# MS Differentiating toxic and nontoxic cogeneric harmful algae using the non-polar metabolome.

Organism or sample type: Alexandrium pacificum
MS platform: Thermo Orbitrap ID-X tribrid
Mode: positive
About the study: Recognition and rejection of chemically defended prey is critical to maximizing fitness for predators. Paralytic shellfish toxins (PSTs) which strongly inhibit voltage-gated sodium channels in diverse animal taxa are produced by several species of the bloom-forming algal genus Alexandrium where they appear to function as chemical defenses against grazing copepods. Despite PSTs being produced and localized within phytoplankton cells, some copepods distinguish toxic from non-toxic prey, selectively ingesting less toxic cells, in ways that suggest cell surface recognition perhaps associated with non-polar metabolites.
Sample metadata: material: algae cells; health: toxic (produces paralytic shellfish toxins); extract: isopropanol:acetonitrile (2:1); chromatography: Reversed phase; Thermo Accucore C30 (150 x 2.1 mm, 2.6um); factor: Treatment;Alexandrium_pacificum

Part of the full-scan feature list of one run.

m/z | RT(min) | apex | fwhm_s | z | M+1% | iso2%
843.648 | 7.24 | 2.8e6 | 3 | 1 | 57 | 16
744.654 | 7.24 | 2.8e6 | 4 | 1 | 39 | -
721.578 | 7.24 | 1.9e6 | 4 | 1 | 36 | -
772.685 | 7.24 | 1.4e6 | 4 | 1 | 52 | -
743.634 | 7.24 | 1.3e6 | 3 | 1 | 59 | -
867.726 | 7.24 | 1.3e6 | 3 | 1 | 38 | -
906.776 | 7.24 | 1.2e6 | 7 | 1 | 66 | -
1885.430 | 7.24 | 8.9e5 | 3 | 1 | 79 | 64
880.760 | 7.24 | 8.2e5 | 6 | - | - | -
1537.281 | 7.24 | 7.0e5 | 2 | - | - | -
1398.184 | 7.24 | 6.7e5 | 2 | - | - | -
1403.106 | 7.24 | 6.7e5 | 2 | - | - | -
757.649 | 7.24 | 6.7e5 | 4 | - | - | -
916.739 | 7.25 | 4.2e6 | 3 | 1 | 76 | 18
1587.296 | 7.25 | 1.4e6 | 3 | 1 | 81 | -
1759.382 | 7.25 | 1.0e6 | 3 | 1 | 97 | 84
1709.365 | 7.25 | 9.8e5 | 2 | 1 | 135 | 82
1733.366 | 7.25 | 7.8e5 | 3 | 1 | 144 | -
896.734 | 7.25 | 7.2e5 | 3 | 1 | 64 | -
1561.281 | 7.25 | 7.0e5 | 2 | - | - | -
760.622 | 7.25 | 5.5e5 | 5 | - | - | -
850.692 | 7.26 | 3.3e6 | 5 | 1 | 67 | -
867.647 | 7.26 | 2.3e6 | 5 | 1 | 71 | -
1683.351 | 7.26 | 5.4e5 | 2 | 1 | 120 | 65
938.781 | 7.27 | 3.8e6 | 8 | 1 | 84 | -
906.812 | 7.27 | 2.3e6 | 5 | 1 | 66 | -
900.708 | 7.27 | 1.7e6 | 13 | 1 | 68 | -
943.736 | 7.27 | 6.8e5 | 7 | 1 | 77 | -
946.749 | 7.27 | 6.6e5 | 3 | 1 | 68 | -
871.758 | 7.27 | 5.2e5 | 4 | - | - | -
1534.153 | 7.28 | 3.0e6 | 4 | 1 | 94 | 52
862.750 | 7.28 | 1.6e6 | 15 | - | - | -
920.828 | 7.28 | 1.5e6 | 4 | 1 | 69 | -
956.828 | 7.28 | 1.1e6 | 7 | 1 | 71 | -
930.812 | 7.28 | 1.1e6 | 9 | - | - | -
730.614 | 7.28 | 1.1e6 | 4 | 1 | 46 | -
695.576 | 7.28 | 8.2e5 | 3 | 1 | 43 | -
1008.859 | 7.28 | 7.1e5 | 3 | - | - | -
971.847 | 7.28 | 6.3e5 | 3 | - | - | -
1024.833 | 7.29 | 3.7e6 | 4 | 1 | 68 | 27
492.405 | 7.29 | 1.8e6 | 10 | - | - | -
856.739 | 7.29 | 1.6e6 | 3 | 1 | 63 | -
832.739 | 7.29 | 1.3e6 | 3 | 1 | 54 | -
774.661 | 7.29 | 1.2e6 | 6 | 1 | 65 | -
369.352 | 7.29 | 1.1e6 | 3 | - | - | -
817.690 | 7.29 | 9.3e5 | 7 | 1 | 43 | -
902.723 | 7.29 | 8.8e5 | 3 | - | - | -
847.758 | 7.29 | 7.4e5 | 3 | - | - | -
944.828 | 7.29 | 6.8e5 | 8 | - | - | -
846.755 | 7.29 | 6.4e5 | 4 | - | - | -
791.617 | 7.29 | 6.4e5 | 3 | - | - | -
894.725 | 7.29 | 5.5e5 | 7 | - | - | -
1074.849 | 7.30 | 3.7e6 | 4 | 1 | 93 | 35
945.694 | 7.30 | 3.0e6 | 4 | 1 | 63 | 22
1096.852 | 7.30 | 2.4e6 | 4 | 1 | 59 | 26
968.770 | 7.30 | 2.1e6 | 4 | 1 | 71 | -
1018.786 | 7.30 | 2.0e6 | 3 | 1 | 96 | 39
882.755 | 7.30 | 1.2e6 | 6 | 1 | 67 | -
392.288 | 7.30 | 1.2e6 | 40 | - | - | -
1433.153 | 7.30 | 9.2e5 | 4 | 1 | 83 | 37
870.755 | 7.30 | 8.3e5 | 6 | - | - | -
1087.822 | 7.30 | 8.0e5 | 3 | - | - | -
1086.818 | 7.30 | 7.3e5 | 4 | - | - | -
1084.852 | 7.30 | 7.2e5 | 6 | 1 | 56 | -
1242.985 | 7.30 | 5.4e5 | 3 | - | - | -
810.718 | 7.30 | 5.3e5 | 8 | - | - | -
698.630 | 7.30 | 5.2e5 | 4 | 1 | 42 | -
937.769 | 7.31 | 1.4e6 | 3 | - | - | -
737.608 | 7.31 | 1.4e6 | 4 | 1 | 42 | -
864.765 | 7.31 | 1.1e6 | 10 | - | - | -
1110.849 | 7.31 | 1.1e6 | 3 | 1 | 86 | 36
816.687 | 7.31 | 1.0e6 | 7 | - | - | -
890.781 | 7.31 | 1.0e6 | 6 | 1 | 64 | -
896.770 | 7.31 | 9.8e5 | 4 | 1 | 54 | -
1006.843 | 7.31 | 8.1e5 | 5 | 1 | 48 | -
964.797 | 7.31 | 5.9e5 | 7 | 1 | 79 | -
980.828 | 7.31 | 5.6e5 | 6 | - | - | -
810.697 | 7.31 | 5.3e5 | 4 | - | - | -
838.729 | 7.32 | 2.7e6 | 3 | 1 | 63 | 22
754.635 | 7.32 | 1.9e6 | 4 | 1 | 65 | -
967.758 | 7.32 | 1.8e6 | 3 | - | - | -
1303.364 | 7.32 | 9.8e5 | 4 | 1 | 115 | 108
952.739 | 7.32 | 9.5e5 | 4 | 1 | 66 | -
1045.726 | 7.32 | 9.1e5 | 3 | 1 | 64 | 39
1068.802 | 7.32 | 6.4e5 | 3 | 1 | 47 | -
813.738 | 7.32 | 5.3e5 | 6 | - | - | -
1402.968 | 7.33 | 2.3e6 | 4 | 1 | 107 | 62
962.781 | 7.33 | 7.2e5 | 4 | 1 | 53 | -
720.650 | 7.33 | 6.8e5 | 4 | 1 | 44 | -
1124.864 | 7.33 | 6.6e5 | 4 | 1 | 94 | -
784.703 | 7.33 | 6.6e5 | 6 | 1 | 44 | -
1086.848 | 7.33 | 5.2e5 | 3 | - | - | -
784.718 | 7.34 | 1.4e6 | 4 | 1 | 58 | -
871.823 | 7.34 | 8.8e5 | 4 | 1 | 84 | -
885.839 | 7.34 | 6.6e5 | 4 | - | - | -
1888.447 | 7.34 | 5.3e5 | 3 | - | - | -
838.750 | 7.35 | 1.6e6 | 5 | 1 | 64 | 13
892.740 | 7.35 | 1.2e6 | 4 | - | - | -
869.722 | 7.35 | 6.0e5 | 12 | - | - | -
1012.797 | 7.35 | 5.9e5 | 4 | 1 | 96 | -
